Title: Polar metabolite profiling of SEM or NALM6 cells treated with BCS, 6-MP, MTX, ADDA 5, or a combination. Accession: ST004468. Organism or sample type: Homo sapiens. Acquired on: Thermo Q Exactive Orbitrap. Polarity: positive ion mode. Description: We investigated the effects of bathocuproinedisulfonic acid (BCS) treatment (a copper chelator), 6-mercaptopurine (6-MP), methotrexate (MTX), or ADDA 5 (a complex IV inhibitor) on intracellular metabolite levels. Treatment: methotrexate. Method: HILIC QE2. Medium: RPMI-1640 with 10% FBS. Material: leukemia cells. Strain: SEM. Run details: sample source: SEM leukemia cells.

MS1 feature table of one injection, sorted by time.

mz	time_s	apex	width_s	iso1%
236.076	483	1.4e6	19	12
168.077	483	7.2e5	19	-
228.196	483	6.2e5	62	17
231.030	483	5.7e5	24	22
296.131	483	5.7e5	24	-
280.136	483	5.2e5	40	-
144.982	483	5.2e5	25	-
259.092	483	4.5e5	22	-
188.056	483	4.4e5	22	-
205.082	483	4.3e5	15	-
403.097	483	4.2e5	24	-
146.081	483	3.9e5	7	-
243.097	483	3.7e5	19	-
198.089	483	3.7e5	9	-
212.056	483	3.4e5	24	-
330.081	483	2.5e5	21	-
159.051	483	2.1e5	19	-
143.056	483	2.1e5	19	-
123.040	483	2.0e5	38	-
168.066	483	1.9e5	41	-
444.124	483	1.9e5	12	-
346.088	483	1.9e5	15	-
721.505	483	1.9e5	9	-
128.071	483	1.8e5	84	-
194.118	483	1.6e5	41	-
296.072	483	1.4e5	18	-
223.071	483	1.4e5	7	-
344.097	483	1.4e5	27	-
360.092	483	1.3e5	18	-
413.064	483	1.2e5	12	-
220.101	485	1.6e5	18	-
124.081	485	1.4e5	18	-
245.076	486	1.5e6	18	11
351.043	486	1.4e6	7	12
172.061	486	1.1e6	24	-
234.097	486	1.0e6	25	-
348.092	486	9.3e5	22	-
525.146	486	8.3e5	9	19
347.108	486	5.8e5	21	-
286.103	486	4.8e5	21	-
247.129	486	4.3e5	13	-
384.092	486	4.0e5	21	-
370.074	486	3.8e5	19	-
417.113	486	3.1e5	31	-
244.129	486	2.7e5	10	-
376.134	486	2.0e5	25	-
242.113	486	2.0e5	12	-
810.132	488	5.6e5	10	-
224.076	488	1.4e5	12	-
85.076	489	1.0e6	15	-
203.055	491	3.5e5	13	-
154.044	491	3.3e5	16	-
203.076	493	6.0e5	13	-
185.049	493	3.5e5	12	-
185.064	493	3.4e5	12	-
278.027	493	2.9e5	12	-
422.031	493	2.3e5	12	-
215.055	493	2.2e5	49	-
167.052	493	2.2e5	10	-
306.129	493	2.2e5	15	-
305.134	493	1.7e5	18	-
399.250	493	1.5e5	12	-
214.071	495	1.4e6	24	-
279.118	495	6.3e5	15	-
377.118	495	4.9e5	15	-
375.082	495	2.5e5	7	-
74.024	495	2.5e5	24	-
167.038	495	2.4e5	10	-
138.032	495	2.3e5	10	-
349.123	495	2.2e5	15	-
169.049	495	2.2e5	10	-
140.071	495	2.0e5	10	-
168.042	495	2.0e5	9	-
146.165	495	1.6e5	27	-
270.102	495	1.6e5	55	-
147.092	495	1.5e5	63	-
227.183	495	1.5e5	19	-
178.159	495	1.4e5	10	-
140.082	496	1.2e6	13	-
81.045	496	9.9e5	12	-
101.071	496	9.4e5	6	-
344.089	498	2.2e5	7	-
377.166	498	1.4e5	24	-
160.060	499	1.4e6	7	-
122.096	499	1.1e6	13	12
230.066	499	1.0e6	13	-
204.086	499	1.0e6	13	-
149.035	499	9.6e5	10	-
216.050	499	7.7e5	12	-
300.994	499	6.9e5	9	-
169.061	499	6.7e5	12	-
109.040	499	6.6e5	12	-
204.064	499	6.0e5	12	-
243.047	499	5.8e5	12	-
271.092	499	5.2e5	13	-
151.050	499	5.2e5	12	-
438.100	499	5.1e5	7	-
127.050	499	5.0e5	18	-
295.113	499	4.3e5	13	-
98.984	499	4.2e5	7	-
